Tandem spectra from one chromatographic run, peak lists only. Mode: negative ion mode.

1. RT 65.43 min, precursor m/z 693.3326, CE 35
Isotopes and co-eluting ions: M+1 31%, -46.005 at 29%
649.3866 | 9
647.1317 | 100
633.3676 | 5
397.1924 | 11

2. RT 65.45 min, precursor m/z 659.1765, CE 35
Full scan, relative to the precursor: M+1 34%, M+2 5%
627.1524 | 5
615.2344 | 41
513.1939 | 16
495.1329 | 7
451.1721 | 100
391.0327 | 5

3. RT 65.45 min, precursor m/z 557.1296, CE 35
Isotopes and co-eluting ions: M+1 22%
513.1141 | 100
471.2350 | 5

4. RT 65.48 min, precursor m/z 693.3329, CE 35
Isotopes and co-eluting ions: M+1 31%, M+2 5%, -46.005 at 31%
647.2138 | 100
397.2190 | 4

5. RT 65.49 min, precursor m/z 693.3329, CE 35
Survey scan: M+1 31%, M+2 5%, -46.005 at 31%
676.4142 | 12
650.0265 | 5
648.2360 | 100
647.2371 | 19
595.9739 | 5
494.6631 | 6
416.2792 | 5
397.9824 | 5
397.1071 | 6

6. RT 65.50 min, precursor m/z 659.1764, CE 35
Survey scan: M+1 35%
627.3459 | 13
615.1635 | 55
555.2525 | 8
513.1005 | 20
495.1879 | 12
451.1711 | 100
391.2260 | 5

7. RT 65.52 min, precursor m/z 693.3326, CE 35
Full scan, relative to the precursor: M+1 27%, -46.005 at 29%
647.1960 | 100
397.2431 | 7

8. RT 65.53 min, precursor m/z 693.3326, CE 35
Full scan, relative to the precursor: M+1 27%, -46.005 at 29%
650.1550 | 6
648.2935 | 100
647.6173 | 43
613.6108 | 5
398.3447 | 8
269.1664 | 4

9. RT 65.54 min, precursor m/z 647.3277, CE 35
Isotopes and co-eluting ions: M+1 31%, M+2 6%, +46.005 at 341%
606.1102 | 4
588.3620 | 7
416.1765 | 56
415.2210 | 48
398.2210 | 90
397.1048 | 100
253.1696 | 10
250.1701 | 5
249.1201 | 5

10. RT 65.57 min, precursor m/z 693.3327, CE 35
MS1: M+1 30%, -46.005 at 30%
675.5438 | 5
658.0195 | 4
649.9012 | 17
648.1935 | 100
647.5405 | 52
545.1290 | 5
415.2219 | 6
398.1922 | 16
396.9698 | 5

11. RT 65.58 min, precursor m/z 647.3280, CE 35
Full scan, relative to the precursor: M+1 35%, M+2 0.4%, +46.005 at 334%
415.1855 | 48
397.1713 | 100
253.1470 | 6
235.1355 | 6

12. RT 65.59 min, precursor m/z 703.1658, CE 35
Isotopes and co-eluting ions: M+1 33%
659.1897 | 100
617.1033 | 5

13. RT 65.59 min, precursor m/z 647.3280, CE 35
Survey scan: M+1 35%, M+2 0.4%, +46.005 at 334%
588.2532 | 7
416.1392 | 44
415.1757 | 39
398.1659 | 82
397.1831 | 100
287.0888 | 5
253.1110 | 10
235.1882 | 7

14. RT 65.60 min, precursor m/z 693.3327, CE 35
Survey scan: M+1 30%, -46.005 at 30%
685.5473 | 4
677.1764 | 8
653.4012 | 20
651.2939 | 14
649.3480 | 80
648.2614 | 13
635.4677 | 11
634.8476 | 6
633.7370 | 4
630.9722 | 100
621.5013 | 4
610.8004 | 6
563.2191 | 19
545.2632 | 11
527.3137 | 10
473.3648 | 7
431.2928 | 6
417.3541 | 4
415.3180 | 7
311.2023 | 5
279.2285 | 4
269.0172 | 9
253.0300 | 4

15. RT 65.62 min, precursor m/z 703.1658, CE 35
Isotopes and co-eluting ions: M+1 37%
659.2440 | 100
658.6000 | 9
617.1902 | 8

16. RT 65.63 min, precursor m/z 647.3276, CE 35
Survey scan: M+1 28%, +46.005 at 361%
416.3228 | 35
415.1610 | 42
398.2604 | 84
397.1724 | 100
305.1783 | 4
254.0854 | 4
253.1749 | 12
250.2061 | 5
235.1811 | 6

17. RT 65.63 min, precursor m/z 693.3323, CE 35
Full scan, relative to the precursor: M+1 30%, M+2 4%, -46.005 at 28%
677.1699 | 4
667.1901 | 4
660.3514 | 6
653.5931 | 24
651.2512 | 29
649.1006 | 100
635.4930 | 27
631.1268 | 68
606.7682 | 4
601.1232 | 6
562.8199 | 4
507.2308 | 6
472.5492 | 10
417.1812 | 6
397.3961 | 7
387.2459 | 5
310.2418 | 5
269.1284 | 10

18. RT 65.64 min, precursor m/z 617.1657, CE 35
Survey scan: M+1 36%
573.2920 | 77
471.1168 | 11
453.1148 | 33
409.1453 | 100
289.1913 | 5

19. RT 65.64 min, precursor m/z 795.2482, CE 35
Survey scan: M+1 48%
776.8203 | 13
762.4930 | 4
751.1752 | 100
749.6329 | 5
748.8477 | 20
745.5859 | 4
730.8880 | 64
727.2145 | 8
719.7515 | 7
708.9669 | 8
704.9504 | 11
686.9422 | 6
659.1009 | 5
605.1939 | 7
563.1282 | 8
545.3243 | 5
470.3492 | 16
417.5071 | 4
308.3127 | 5

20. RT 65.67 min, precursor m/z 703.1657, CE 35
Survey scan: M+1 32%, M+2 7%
659.1273 | 100
617.0890 | 9

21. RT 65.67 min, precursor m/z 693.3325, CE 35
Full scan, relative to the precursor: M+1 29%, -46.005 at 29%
676.7381 | 17
653.6635 | 29
651.4220 | 28
649.7690 | 6
649.0917 | 100
647.9960 | 8
637.1003 | 4
635.5280 | 16
632.3437 | 7
630.9971 | 90
607.0777 | 8
558.9928 | 6
545.1439 | 18
523.3102 | 5
502.4218 | 5
476.9889 | 5
473.4652 | 14
461.6993 | 5
433.2156 | 5
417.0605 | 5
416.2985 | 12
414.9561 | 23
397.3533 | 15
325.2589 | 6
304.0527 | 5
269.0416 | 21

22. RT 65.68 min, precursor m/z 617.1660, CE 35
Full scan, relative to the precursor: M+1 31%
573.1548 | 65
471.1334 | 9
453.1216 | 27
409.2689 | 100
289.1390 | 6

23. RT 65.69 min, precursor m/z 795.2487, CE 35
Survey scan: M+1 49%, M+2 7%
759.6393 | 7
751.3046 | 100
748.6285 | 16
743.4445 | 6
741.6491 | 5
734.5099 | 8
730.9962 | 52
729.5297 | 4
709.2357 | 4
649.0883 | 13
632.4518 | 5
615.7819 | 12
571.2560 | 5
563.3423 | 20
523.8892 | 6
519.3216 | 5
465.1688 | 16
282.9136 | 5

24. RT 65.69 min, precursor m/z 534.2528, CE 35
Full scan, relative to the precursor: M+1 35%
500.2311 | 33
490.3427 | 6
456.3602 | 100

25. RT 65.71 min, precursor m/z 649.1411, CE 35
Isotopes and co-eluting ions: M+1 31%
605.2827 | 73
417.3580 | 6
416.1990 | 37
415.1976 | 37
399.1557 | 8
398.1877 | 100
397.1866 | 98
305.1769 | 5
287.2649 | 6
235.1536 | 6

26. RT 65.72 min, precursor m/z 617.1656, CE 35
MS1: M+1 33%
599.0704 | 6
573.1414 | 81
471.1787 | 16
453.1998 | 34
409.2792 | 100
289.1642 | 4

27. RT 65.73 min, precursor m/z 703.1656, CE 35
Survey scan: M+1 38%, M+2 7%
660.2111 | 100
659.5187 | 29
617.9271 | 9

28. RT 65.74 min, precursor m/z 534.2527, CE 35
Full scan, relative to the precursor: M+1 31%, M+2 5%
500.2411 | 38
490.2952 | 9
456.2849 | 100
447.4005 | 6

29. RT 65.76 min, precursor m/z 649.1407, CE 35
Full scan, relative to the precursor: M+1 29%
605.2615 | 100
416.2259 | 22
415.2002 | 26
399.2653 | 7
398.1782 | 49
397.1761 | 59
305.0866 | 4
253.2080 | 7
235.0655 | 6

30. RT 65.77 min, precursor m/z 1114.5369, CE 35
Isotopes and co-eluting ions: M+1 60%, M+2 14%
1096.3623 | 90
1070.4015 | 24
1053.4984 | 8
1027.4875 | 100
1009.4264 | 56
983.4895 | 17
965.6884 | 4
705.2144 | 14
397.1453 | 5
325.1682 | 12

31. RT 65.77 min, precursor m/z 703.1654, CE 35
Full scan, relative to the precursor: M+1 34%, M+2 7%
660.1650 | 100
659.2076 | 13
618.3086 | 7

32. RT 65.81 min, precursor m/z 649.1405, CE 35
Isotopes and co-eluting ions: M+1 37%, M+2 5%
631.3101 | 4
605.1164 | 100
416.2492 | 10
415.2562 | 17
398.2009 | 29
397.2350 | 25

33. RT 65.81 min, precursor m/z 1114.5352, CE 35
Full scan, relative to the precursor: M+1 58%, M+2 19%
1096.3547 | 99
1070.5925 | 18
1069.9456 | 4
1053.3887 | 7
1035.4680 | 4
1027.4155 | 100
1009.5084 | 87
983.4373 | 16
966.5276 | 5
854.2643 | 7
836.2880 | 13
749.3911 | 4
705.3665 | 16
397.2961 | 7
325.2524 | 5

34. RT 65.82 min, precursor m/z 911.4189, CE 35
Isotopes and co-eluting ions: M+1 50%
867.3224 | 87
824.2802 | 24
795.3464 | 100
780.5138 | 12
708.2640 | 6
563.2595 | 4
476.1551 | 8
458.2778 | 14

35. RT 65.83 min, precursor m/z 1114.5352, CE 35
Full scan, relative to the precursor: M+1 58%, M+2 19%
1097.3796 | 85
1096.6992 | 10
1071.3694 | 26
1054.3796 | 12
1028.4104 | 100
1027.2316 | 18
1010.4419 | 47
1009.3842 | 9
984.5249 | 14
983.8411 | 7
837.1708 | 5
836.3301 | 7
706.3576 | 13
705.2899 | 5
397.2496 | 8
325.1982 | 10

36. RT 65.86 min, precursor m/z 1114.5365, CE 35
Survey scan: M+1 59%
1097.3462 | 4
1096.3840 | 75
1070.5076 | 17
1053.4694 | 8
1027.4841 | 100
1009.3838 | 63
995.5522 | 4
983.4698 | 11
836.3839 | 6
749.2928 | 6
705.3870 | 13
397.2871 | 4
325.1772 | 8

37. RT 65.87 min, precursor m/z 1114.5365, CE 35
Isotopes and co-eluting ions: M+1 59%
1097.4136 | 97
1096.3199 | 8
1071.2988 | 34
1054.5159 | 8
1028.4529 | 100
1027.1702 | 14
1010.4208 | 53
1009.6890 | 23
984.6687 | 7
984.0242 | 4
837.2830 | 6
836.4426 | 5
706.2729 | 8
415.1964 | 4

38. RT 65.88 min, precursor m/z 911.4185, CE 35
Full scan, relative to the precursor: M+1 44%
867.4649 | 84
824.3904 | 12
795.4347 | 100
780.3924 | 17
458.2616 | 8

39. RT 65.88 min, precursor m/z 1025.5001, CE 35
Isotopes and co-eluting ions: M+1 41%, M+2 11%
1007.3528 | 100
896.4728 | 82
895.8107 | 5
752.0049 | 6

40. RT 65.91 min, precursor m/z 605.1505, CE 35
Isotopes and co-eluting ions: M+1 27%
563.2706 | 68
545.2647 | 34
473.0847 | 30
443.1937 | 8
311.1603 | 5
269.0482 | 100

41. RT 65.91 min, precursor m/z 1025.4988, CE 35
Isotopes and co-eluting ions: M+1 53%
1007.3911 | 100
896.4496 | 55
520.3531 | 5

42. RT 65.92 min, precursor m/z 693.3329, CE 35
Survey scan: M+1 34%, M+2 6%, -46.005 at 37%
675.2853 | 13
674.4243 | 16
649.3546 | 17
648.5507 | 9
647.1376 | 100
639.0013 | 4
625.1017 | 4
611.1489 | 7
563.4830 | 8
489.4347 | 10
487.4652 | 5
415.2751 | 5
397.1642 | 13

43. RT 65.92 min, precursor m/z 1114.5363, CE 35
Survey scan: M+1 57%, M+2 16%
1097.6150 | 75
1096.9133 | 13
1071.3541 | 43
1054.5042 | 15
1028.5177 | 100
1027.4829 | 17
1026.6732 | 5
1010.5382 | 52
1009.5942 | 7
984.4631 | 24
983.5063 | 8
953.6384 | 5
855.4120 | 6
837.1936 | 7
724.4562 | 5
706.3596 | 7
705.6816 | 5
397.0362 | 7
325.2461 | 5

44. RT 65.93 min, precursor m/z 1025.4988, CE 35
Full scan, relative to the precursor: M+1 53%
1008.5017 | 100
1007.6752 | 19
897.3832 | 47
896.5181 | 20
753.2694 | 5

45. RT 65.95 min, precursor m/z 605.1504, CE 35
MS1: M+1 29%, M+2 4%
563.2448 | 74
545.1517 | 39
473.1705 | 32
443.2442 | 9
311.0846 | 5
269.0178 | 100

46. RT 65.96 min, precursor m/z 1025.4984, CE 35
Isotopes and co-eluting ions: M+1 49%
1007.9655 | 4
1007.3300 | 100
896.4556 | 70
752.1568 | 7

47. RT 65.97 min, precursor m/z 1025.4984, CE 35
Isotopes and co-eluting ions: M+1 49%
1008.4006 | 100
1007.4888 | 16
897.5514 | 50
896.6852 | 16
861.7666 | 6

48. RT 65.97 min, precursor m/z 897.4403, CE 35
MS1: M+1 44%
879.2466 | 8
853.4767 | 100
835.2844 | 4
766.3808 | 7

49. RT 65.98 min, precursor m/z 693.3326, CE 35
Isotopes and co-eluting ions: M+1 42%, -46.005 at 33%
675.3368 | 10
661.2081 | 13
658.4556 | 8
657.2173 | 7
649.6225 | 12
648.9089 | 30
647.0475 | 100
633.5394 | 18
617.2211 | 6
607.1539 | 8
586.5551 | 4
581.1075 | 5
557.1982 | 6
543.3505 | 4
535.1039 | 10
530.6359 | 6
415.6577 | 5
413.1959 | 6
397.0446 | 6
371.1949 | 11
279.1932 | 8

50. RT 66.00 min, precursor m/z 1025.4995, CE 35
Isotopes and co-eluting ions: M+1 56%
1008.4775 | 100
1007.6638 | 28
897.5479 | 59
896.3914 | 32
753.0842 | 9
521.1113 | 7

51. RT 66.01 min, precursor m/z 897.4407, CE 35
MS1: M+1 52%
879.4064 | 7
853.4162 | 100
835.3371 | 8
766.6454 | 4

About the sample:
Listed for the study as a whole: Petroselinum crispum, blank sample
Acquired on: LTQ-FT (Thermo Fisher Scientific)
Sample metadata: tissue: shoot; treatment: greenhouse grown; cultivar: Paramount; organism: Petroselinum crispum
Data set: LC-MS analysis of parsley
